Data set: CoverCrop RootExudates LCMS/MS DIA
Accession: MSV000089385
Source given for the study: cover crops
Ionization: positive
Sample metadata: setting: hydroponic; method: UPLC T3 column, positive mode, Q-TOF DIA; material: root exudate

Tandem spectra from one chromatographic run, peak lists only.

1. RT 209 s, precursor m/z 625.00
Dominant: 417.1737, 274.1805, 184.0741, 177.0957, 160.1111, 145.0613, 136.0771, 134.0966, 123.0821, 122.0965, 121.0908, 120.0806, 114.0558, 112.1124, 108.0814, 91.0547. Intermediate: 418.1788, 250.1811, 176.1081, 164.1081, 133.0617, 128.0669.

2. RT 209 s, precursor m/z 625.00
Dominant: 417.1736, 405.1745, 274.1808, 184.0744, 177.0960, 175.1165, 160.1111, 145.0613, 136.0767, 134.0966, 133.0621, 128.0667, 123.0820, 122.0957, 121.0910, 120.0807, 115.0550, 114.0561, 112.1125, 109.0683, 108.0814, 91.0546.

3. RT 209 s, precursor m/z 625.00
Dominant: 417.1740, 405.1736, 274.1805, 184.0743, 177.0959, 164.1076, 160.1115, 145.0611, 136.0775, 134.0968, 133.0623, 128.0661, 123.0819, 122.0968, 121.0901, 120.0805, 115.0551, 114.0560, 112.1123, 109.0685, 108.0809, 91.0544.

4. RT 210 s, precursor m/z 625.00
Dominant: 417.1745, 405.1736, 274.1800, 184.0743, 177.0962, 176.1071, 175.1143, 164.1073, 160.1113, 145.0608, 134.0966, 128.0664, 123.0821, 122.0962, 121.0907, 120.0804, 115.0546, 114.0561, 112.1120, 109.0686, 108.0809, 91.0544.

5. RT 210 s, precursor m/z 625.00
Dominant: 405.1734, 274.1798, 184.0739, 177.0959, 176.1078, 175.1164, 164.1074, 160.1113, 147.0798, 145.0611, 134.0965, 131.0771, 123.0820, 122.0964, 121.0894, 120.0802, 115.0547, 114.0559, 112.1123, 109.0674, 108.0812, 91.0542.

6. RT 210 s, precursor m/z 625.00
Dominant: 405.1739, 274.1803, 177.0961, 176.1077, 164.1073, 160.1113, 147.0804, 145.0606, 134.0969, 133.0627, 131.0749, 123.0822, 122.0960, 121.0900, 120.0805, 115.0548, 114.0560, 112.1120, 110.0966, 109.0684, 108.0807, 91.0544.

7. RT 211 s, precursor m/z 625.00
Dominant: 405.1729, 274.1795, 177.0959, 176.1080, 160.1119, 145.0615, 134.0967, 131.0748, 123.0818, 122.0961, 121.0870, 120.0805, 115.0551, 114.0560, 112.1124, 109.0681, 108.0809, 91.0545. Intermediate: 175.1147, 146.0955, 135.0814, 133.0625.

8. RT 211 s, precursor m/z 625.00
Dominant: 406.1782, 405.1732, 177.0958, 175.1148, 146.0961, 145.0610, 134.0966, 131.0748, 130.0541, 123.0823, 122.0965, 121.0903, 120.0802, 114.0560, 112.1126, 109.0672, 108.0810, 91.0543. Intermediate: 160.1112, 136.0779, 128.0656, 115.0556.

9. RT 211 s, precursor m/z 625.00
Dominant: 406.1795, 405.1729, 177.0953, 160.1119, 146.0954, 145.0607, 134.0963, 133.0620, 131.0747, 130.0540, 123.0819, 122.0961, 121.0896, 120.0806, 114.0559, 112.1122, 109.0678, 108.0811, 91.0545. Intermediate: 407.1888, 136.0769, 115.0545.

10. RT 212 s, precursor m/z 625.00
Dominant: 407.1892, 405.1732, 177.0958, 160.1115, 146.0952, 145.0609, 134.0965, 131.0745, 128.0656, 123.0819, 122.0966, 121.0912, 120.0806, 115.0555, 114.0562, 112.1123, 109.0677, 108.0815, 91.0542. Intermediate: 406.1790, 164.1077, 133.0619.

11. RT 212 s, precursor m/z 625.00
Dominant: 407.1880, 405.1733, 187.1139, 177.0954, 160.1116, 147.0775, 145.0607, 134.0964, 133.0625, 131.0750, 128.0654, 123.0819, 122.0961, 121.0895, 120.0802, 115.0547, 114.0563, 112.1121, 109.0676, 108.0807, 91.0544. Intermediate: 146.0953.

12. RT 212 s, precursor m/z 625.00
Dominant: 405.1730, 177.0946, 145.0615, 131.0749, 123.0822, 122.0963, 121.0906, 120.0803, 112.1122, 109.0674. Intermediate: 407.1878, 406.1778, 187.1162, 160.1111, 146.0955, 135.0814, 134.0965, 133.0623, 128.0651, 114.0559, 108.0814, 91.0544.

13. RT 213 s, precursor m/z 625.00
Dominant: 405.1728, 123.0816, 121.0909, 112.1122. Intermediate: 407.1876, 406.1777, 177.0951, 164.1076, 160.1113, 146.0955, 145.0602, 135.0829, 134.0959, 131.0747, 130.0589, 122.0963, 120.0804, 115.0541, 114.0559, 109.0678, 108.0808, 91.0545.

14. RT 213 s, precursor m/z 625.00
Dominant: 405.1732, 123.0819, 121.0902, 112.1124. Intermediate: 407.1872, 406.1779, 394.2289, 177.0954, 175.1143, 174.0919, 160.1116, 146.0962, 145.0601, 134.0967, 133.0615, 131.0741, 122.0961, 120.0809, 114.0556, 109.0666, 108.0812, 91.0545.

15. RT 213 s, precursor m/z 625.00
Dominant: 405.1732, 177.0950, 131.0738, 130.0601, 123.0815, 121.0906, 112.1124. Intermediate: 407.1870, 406.1777, 394.2283, 393.2090, 174.0911, 160.1113, 146.0958, 145.0609, 135.0830, 134.0961, 122.0960, 120.0803, 114.0563, 109.0678, 91.0543.

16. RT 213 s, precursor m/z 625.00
Dominant: 407.1880, 405.1731, 394.2268, 393.2096, 177.0948, 174.0909, 160.1112, 146.0954, 145.0612, 134.0963, 131.0743, 130.0626, 123.0818, 122.0958, 121.0904, 120.0801, 114.0562, 112.1124, 109.0682, 108.0811, 91.0546. Intermediate: 115.0547.

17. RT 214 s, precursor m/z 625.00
Dominant: 407.1889, 405.1738, 394.2248, 393.2097, 274.1805, 184.0745, 177.0956, 164.1080, 160.1118, 146.0956, 145.0613, 134.0963, 131.0734, 123.0819, 122.0961, 121.0900, 120.0807, 115.0548, 114.0560, 112.1124, 108.0810, 91.0543.

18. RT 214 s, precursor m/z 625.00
Dominant: 407.1896, 405.1736, 394.2210, 393.2100, 274.1804, 184.0736, 177.0950, 164.1082, 160.1115, 146.0961, 135.0835, 134.0967, 130.0580, 123.0816, 122.0962, 121.0903, 120.0803, 114.0559, 112.1123, 110.0966, 108.0812, 91.0544.

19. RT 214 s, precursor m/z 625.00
Dominant: 407.1898, 394.2177, 393.2094, 177.0950, 134.0970, 123.0819, 121.0899, 120.0807, 114.0560, 112.1125. Intermediate: 274.1805, 190.1594, 184.0739, 164.1078, 160.1114, 146.0957, 145.0618, 122.0956, 110.0965, 109.0675, 108.0809, 91.0544.

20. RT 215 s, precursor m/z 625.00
Dominant: 407.1899, 394.2173, 393.2097, 123.0821, 121.0899, 112.1121. Intermediate: 409.1845, 324.2284, 190.1592, 184.0735, 177.0951, 160.1113, 146.0959, 145.0615, 135.0821, 134.0967, 122.0958, 120.0806, 114.0561, 109.0675, 108.0814, 91.0547.

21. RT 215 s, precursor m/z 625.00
Dominant: 394.2164, 393.2092, 121.0898. Intermediate: 409.1838, 407.1894, 337.1393, 324.2290, 190.1591, 184.0736, 177.0956, 160.1113, 145.0617, 134.0964, 123.0818, 122.0955, 120.0804, 115.0546, 114.0554, 112.1121, 109.0675, 108.0811, 91.0543.

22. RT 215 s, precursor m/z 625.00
Dominant: 394.2171, 393.2095. Intermediate: 506.3322, 409.1842, 407.1900, 337.1399, 324.2303, 190.1595, 184.0739, 177.0956, 160.1113, 145.0618, 134.0965, 123.0822, 122.0961, 121.0895, 120.0808, 114.0564, 112.1124, 109.0685, 108.0814, 91.0543.

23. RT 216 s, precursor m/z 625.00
Dominant: 394.2175, 393.2096. Intermediate: 506.3305, 409.1840, 407.1900, 324.2303, 190.1588, 184.0742, 177.0953, 160.1116, 145.0623, 134.0965, 123.0820, 122.0957, 121.0897, 120.0809, 115.0551, 114.0558, 112.1124, 109.0666, 108.0816, 91.0543.

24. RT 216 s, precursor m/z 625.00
Dominant: 394.2171, 393.2097. Intermediate: 506.3313, 409.1844, 407.1904, 324.2314, 313.0714, 184.0741, 177.0960, 145.0616, 134.0967, 123.0820, 122.0957, 121.0900, 120.0806, 114.0560, 112.1126, 109.0686, 108.0812, 104.1078, 91.0546. Minor: 175.1157.

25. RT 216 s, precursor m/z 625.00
Dominant: 394.2163, 393.2097. Intermediate: 506.3311, 409.1841, 407.1904, 324.2305, 313.0713, 184.0738, 177.0957, 145.0620, 134.0961, 123.0822, 121.0910, 120.0807, 114.0556, 112.1123, 109.0691, 108.0809, 91.0544. Minor: 128.0651, 122.0962, 104.1073.

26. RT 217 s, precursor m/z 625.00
Dominant: 393.2094. Intermediate: 409.1835, 407.1898, 394.2156, 313.0711, 184.0741, 177.0957, 145.0618, 134.0967, 123.0822, 120.0806, 112.1124, 109.0683, 108.0813, 91.0545. Minor: 506.3323, 439.1578, 324.2275, 175.1147, 115.0552, 114.0558, 104.1075.

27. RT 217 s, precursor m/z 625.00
Dominant: 394.2154, 393.2095. Intermediate: 506.3305, 439.1580, 409.1834, 407.1893, 184.0736, 177.0951, 145.0616, 136.0769, 134.0961, 123.0822, 121.0912, 120.0804, 112.1121, 109.0677, 108.0812, 104.1071. Minor: 160.1102, 122.0963, 115.0548, 91.0541.

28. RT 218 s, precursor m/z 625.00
Dominant: 394.2160, 393.2096. Intermediate: 506.3306, 439.1581, 409.1831, 407.1892, 184.0738, 177.0956, 175.1167, 145.0617, 136.0765, 134.0968, 123.0820, 121.0900, 120.0807, 112.1122, 109.0673, 104.1071, 91.0544. Minor: 160.1113, 115.0547, 108.0815.

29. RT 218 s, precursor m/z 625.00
Dominant: 394.2171, 393.2097. Intermediate: 439.1582, 428.2056, 409.1839, 407.1898, 184.0738, 177.0958, 136.0767, 123.0822, 121.0897, 120.0808, 112.1123, 109.0683, 104.1074. Minor: 506.3306, 395.2197, 145.0625, 134.0962, 124.0776, 115.0547, 91.0548.

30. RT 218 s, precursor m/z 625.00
Dominant: 394.2162, 393.2095. Intermediate: 428.2050, 409.1843, 407.1890, 184.0736, 123.0820, 112.1122, 104.1073. Minor: 439.1584, 410.1916, 395.2183, 393.4104, 177.0956, 175.1170, 145.0607, 136.0762, 134.0960, 124.0773, 121.0894, 120.0804, 109.0661.

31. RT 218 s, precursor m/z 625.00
Dominant: 393.2100. Intermediate: 409.1842, 407.1897, 394.2156, 184.0736, 123.0825, 104.1072. Minor: 439.1580, 428.2043, 410.1898, 395.2166, 393.4106, 313.0708, 177.0965, 145.0618, 136.0768, 133.0873, 124.0770, 121.0905, 120.0808, 112.1123, 109.0683.

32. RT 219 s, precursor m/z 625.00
Dominant: 393.2097. Intermediate: 439.1580, 409.1848, 394.2142, 337.1405, 313.0715, 223.1809, 184.0742, 177.0968, 145.0610, 136.0770, 135.0822, 134.0968, 124.0768, 123.0831, 120.0805, 112.1124, 109.0687, 91.0548. Minor: 407.1900, 122.0961, 115.0544.

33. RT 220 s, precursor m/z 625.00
Dominant: 439.1578, 393.2099, 124.0768, 123.0827, 112.1123. Intermediate: 409.1845, 394.2141, 337.1408, 223.1805, 177.0954, 175.1176, 160.1086, 145.0612, 136.0771, 135.0822, 134.0967, 121.0905, 120.0810, 115.0551, 114.0560, 109.0689, 91.0546.

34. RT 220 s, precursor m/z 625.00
Dominant: 439.1578, 393.2096, 313.0712, 265.1060, 223.1806, 177.0952, 175.1180, 160.1084, 145.0611, 135.0828, 134.0964, 128.0658, 124.0767, 123.0831, 122.0719, 121.0910, 120.0810, 115.0548, 112.1124, 109.0682, 105.0701, 91.0546.

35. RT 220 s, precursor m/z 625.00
Dominant: 439.1583, 393.2108, 313.0710, 265.1070, 223.1810, 177.0948, 175.1182, 160.1082, 145.0620, 135.0808, 134.0968, 124.0772, 123.0830, 122.0960, 122.0722, 121.0909, 120.0808, 115.0546, 114.0561, 112.1125, 109.0673, 91.0546.

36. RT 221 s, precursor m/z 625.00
Dominant: 439.1574, 313.0715, 223.1805, 177.0944, 175.1180, 160.1086, 159.0926, 149.0982, 145.0612, 136.0775, 135.0816, 134.0969, 124.0767, 123.0828, 122.0724, 121.0904, 120.0810, 115.0551, 114.0559, 112.1123, 109.0680, 91.0546.

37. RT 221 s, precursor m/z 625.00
Dominant: 439.1587, 313.0716, 248.9780, 223.1808, 177.0952, 175.1148, 160.1109, 149.0990, 145.0615, 136.0774, 135.0825, 134.0965, 128.0663, 124.0772, 123.0828, 122.0727, 121.0904, 120.0807, 112.1123, 109.0689, 97.0658, 91.0545.

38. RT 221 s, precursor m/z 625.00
Dominant: 506.3301, 313.0710, 248.9774, 223.1807, 189.0901, 177.0954, 160.1095, 145.0624, 136.0772, 135.0819, 134.0969, 124.0766, 123.0820, 122.0726, 121.0886, 120.0810, 115.0542, 112.1122, 109.0694, 108.0813, 97.0658, 91.0545.

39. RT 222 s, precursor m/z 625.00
Dominant: 506.3313, 313.0714, 248.9778, 223.1806, 177.0958, 175.1164, 160.1117, 145.0621, 136.0777, 135.0814, 134.0968, 128.0651, 124.0766, 123.0817, 122.0731, 121.0922, 120.0811, 115.0549, 112.1125, 109.0689, 97.0653, 91.0546.

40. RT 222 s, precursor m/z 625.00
Dominant: 506.3307, 313.0710, 248.9779, 223.1807, 177.0956, 175.1155, 160.1107, 145.0618, 136.0777, 135.0813, 134.0967, 128.0648, 124.0764, 123.0819, 122.0728, 121.0905, 120.0809, 112.1125, 109.0688, 97.0655, 96.0813, 91.0545.

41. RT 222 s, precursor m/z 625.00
Dominant: 506.3306, 320.2221, 223.1807, 177.0958, 175.1160, 160.1112, 145.0616, 141.1018, 137.0988, 135.0818, 134.0967, 124.0764, 123.0827, 122.0721, 121.0900, 120.0807, 115.0554, 112.1123, 109.0682, 97.0656, 96.0809, 91.0547.

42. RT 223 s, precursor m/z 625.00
Dominant: 506.3307, 320.2203, 294.2151, 223.1806, 177.0954, 145.0622, 141.1017, 136.0773, 135.0812, 134.0964, 124.0765, 123.0829, 122.0971, 121.0899, 120.0802, 115.0559, 114.0568, 112.1122, 109.0678, 97.0655, 96.0812, 91.0546.

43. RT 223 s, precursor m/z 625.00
Dominant: 320.2216, 270.2057, 265.1059, 236.1287, 223.1809, 189.0893, 177.0950, 175.1152, 145.0622, 135.0815, 134.0965, 124.0766, 123.0830, 122.0965, 121.0911, 120.0803, 112.1122, 109.0691, 108.0810, 97.0656, 96.0810, 91.0545.

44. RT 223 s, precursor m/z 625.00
Dominant: 320.2217, 270.2066, 265.1060, 223.1803, 189.0894, 177.0949, 175.1143, 145.0615, 137.0990, 135.0828, 134.0965, 124.0773, 123.0835, 122.0965, 121.0898, 120.0807, 114.0561, 112.1124, 109.0682, 108.0811, 97.0657, 91.0545.

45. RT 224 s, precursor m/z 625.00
Dominant: 320.2213, 270.2058, 265.1056, 189.0900, 177.0948, 175.1129, 147.0799, 145.0610, 136.0772, 135.0816, 134.0970, 124.0773, 123.0830, 122.0964, 121.0908, 120.0809, 115.0560, 114.0562, 112.1122, 109.0684, 97.0657, 91.0543.

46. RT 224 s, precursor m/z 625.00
Dominant: 320.2220, 265.1066, 189.0902, 177.0956, 175.1147, 149.0997, 145.0624, 136.0772, 135.0827, 134.0966, 128.0647, 124.0760, 123.0847, 122.0965, 121.0905, 120.0806, 115.0544, 114.0560, 112.1123, 109.0680, 97.0662, 91.0545.

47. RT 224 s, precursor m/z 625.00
Dominant: 506.3299, 320.2220, 265.1058, 189.0898, 177.0947, 145.0621, 136.0774, 135.0820, 134.0971, 133.0633, 128.0660, 124.0774, 123.0847, 122.0963, 121.0903, 120.0815, 115.0546, 114.0563, 112.1126, 109.0689, 105.0703, 91.0545.

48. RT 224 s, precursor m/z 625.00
Dominant: 506.3312, 320.2215, 265.1053, 189.0891, 177.0945, 175.1155, 147.0808, 145.0623, 136.0773, 135.0823, 134.0969, 128.0648, 124.0776, 123.0846, 122.0962, 121.0899, 120.0810, 115.0549, 114.0568, 112.1126, 109.0694, 91.0544.

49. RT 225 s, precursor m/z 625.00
Dominant: 506.3308, 477.2327, 451.2184, 320.2213, 184.0738, 177.0952, 175.1130, 160.1120, 145.0613, 136.0781, 135.0816, 134.0969, 128.0659, 124.0783, 123.0839, 122.0964, 121.0911, 120.0810, 115.0550, 112.1124, 109.0679, 91.0549.

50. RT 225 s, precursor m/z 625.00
Dominant: 477.2322, 451.2162, 320.2214, 189.0894, 184.0746, 177.0951, 175.1145, 149.0999, 145.0622, 135.0828, 134.0968, 133.0634, 128.0649, 123.0835, 122.0963, 121.0910, 120.0804, 115.0552, 114.0564, 112.1123, 109.0679, 91.0543.

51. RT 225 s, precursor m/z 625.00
Dominant: 477.2316, 451.2166, 320.2211, 319.1733, 313.0710, 184.0738, 177.0948, 175.1159, 160.1108, 145.0618, 135.0815, 134.0968, 128.0644, 123.0826, 122.0963, 121.0898, 120.0811, 115.0544, 114.0569, 112.1124, 109.0676, 91.0543.

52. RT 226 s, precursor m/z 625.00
Dominant: 477.2306, 451.2146, 320.2210, 319.1734, 313.0715, 189.0898, 184.0743, 177.0954, 175.1157, 145.0617, 136.0773, 135.0824, 134.0969, 128.0646, 123.0827, 122.0962, 121.0925, 120.0805, 115.0552, 112.1123, 109.0678, 91.0542.

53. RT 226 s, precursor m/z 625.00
Dominant: 451.2156, 320.2221, 313.0717, 189.0896, 184.0741, 177.0950, 175.1151, 160.1119, 147.0806, 145.0616, 135.0834, 134.0972, 123.0834, 122.0965, 121.0907, 120.0810, 115.0554, 112.1125, 109.0683, 105.0701, 104.1077, 91.0547.

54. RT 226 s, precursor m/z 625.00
Dominant: 451.2153, 437.2347, 320.2213, 313.0717, 189.0892, 184.0737, 177.0961, 175.1149, 147.0793, 145.0621, 135.0810, 134.0964, 128.0655, 123.0831, 122.0966, 121.0906, 120.0808, 115.0548, 112.1124, 109.0686, 104.1071, 91.0544.

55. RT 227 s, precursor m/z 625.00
Dominant: 451.2159, 437.2359, 320.2213, 313.0722, 236.1644, 189.0900, 184.0739, 177.0958, 175.1163, 147.0796, 145.0616, 136.0771, 135.0823, 134.0966, 123.0828, 122.0965, 121.0911, 120.0805, 115.0550, 112.1124, 109.0673, 91.0541.

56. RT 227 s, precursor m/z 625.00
Dominant: 451.2159, 438.2391, 437.2360, 320.2224, 236.1656, 184.0737, 177.0956, 175.1143, 164.1077, 145.0623, 136.0779, 135.0824, 134.0965, 128.0654, 123.0822, 122.0964, 121.0938, 120.0808, 115.0554, 112.1123, 109.0676, 91.0545.

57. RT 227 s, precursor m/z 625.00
Dominant: 451.2163, 438.2399, 437.2362, 320.2219, 177.0954, 123.0823, 122.0967, 112.1125. Intermediate: 453.2107, 189.0891, 184.0741, 175.1136, 160.1115, 145.0618, 136.0781, 135.0827, 134.0968, 121.0890, 120.0805, 115.0552, 109.0677, 91.0544.

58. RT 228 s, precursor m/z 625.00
Dominant: 451.2161, 438.2400, 437.2359, 123.0820, 122.0965, 112.1123. Intermediate: 453.2116, 320.2218, 236.1649, 189.0881, 184.0737, 177.0946, 160.1113, 147.0796, 145.0612, 136.0771, 135.0821, 134.0967, 121.0907, 120.0809, 109.0672, 91.0544.

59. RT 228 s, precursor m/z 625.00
Dominant: 438.2394, 437.2361, 123.0820. Intermediate: 453.2110, 451.2164, 320.2215, 189.0897, 184.0735, 177.0970, 175.1170, 160.1114, 147.0793, 145.0622, 136.0772, 134.0965, 122.0966, 121.0924, 120.0806, 115.0551, 112.1123, 109.0670, 91.0543.

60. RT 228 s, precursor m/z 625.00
Dominant: 437.2371, 112.1123. Intermediate: 453.2117, 451.2171, 438.2406, 320.2227, 189.0896, 177.0963, 175.1156, 145.0616, 134.0962, 123.0821, 122.0965, 121.0927, 120.0808, 109.0649, 91.0543, 86.0967, 83.0865, 79.0547, 77.0387, 70.0655.

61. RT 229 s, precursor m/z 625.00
Dominant: 437.2362. Intermediate: 453.2105, 451.2159, 438.2399, 320.2215, 177.0975, 145.0624, 134.0964, 123.0821, 122.0966, 121.0921, 120.0807, 112.1125, 109.0679, 91.0543. Minor: 189.0897, 175.1147, 160.1118, 136.0775, 135.0816, 128.0641, 115.0547.

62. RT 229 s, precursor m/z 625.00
Dominant: 437.2357. Intermediate: 453.2103, 451.2159, 438.2398, 320.2224, 177.0963, 123.0818, 122.0964, 120.0809, 112.1124. Minor: 439.2423, 175.1152, 152.0624, 145.0624, 136.0770, 135.0819, 134.0971, 121.0907, 115.0549, 110.0968, 109.0661, 91.0546.

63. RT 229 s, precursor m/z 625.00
Dominant: 437.2363. Intermediate: 453.2106, 451.2159, 438.2402, 320.2225, 123.0817, 122.0970, 120.0808, 112.1125. Minor: 439.2419, 321.2248, 238.1455, 177.0965, 160.1113, 152.0628, 145.0623, 136.0779, 134.0966, 115.0546, 110.0968, 109.0680, 91.0545.
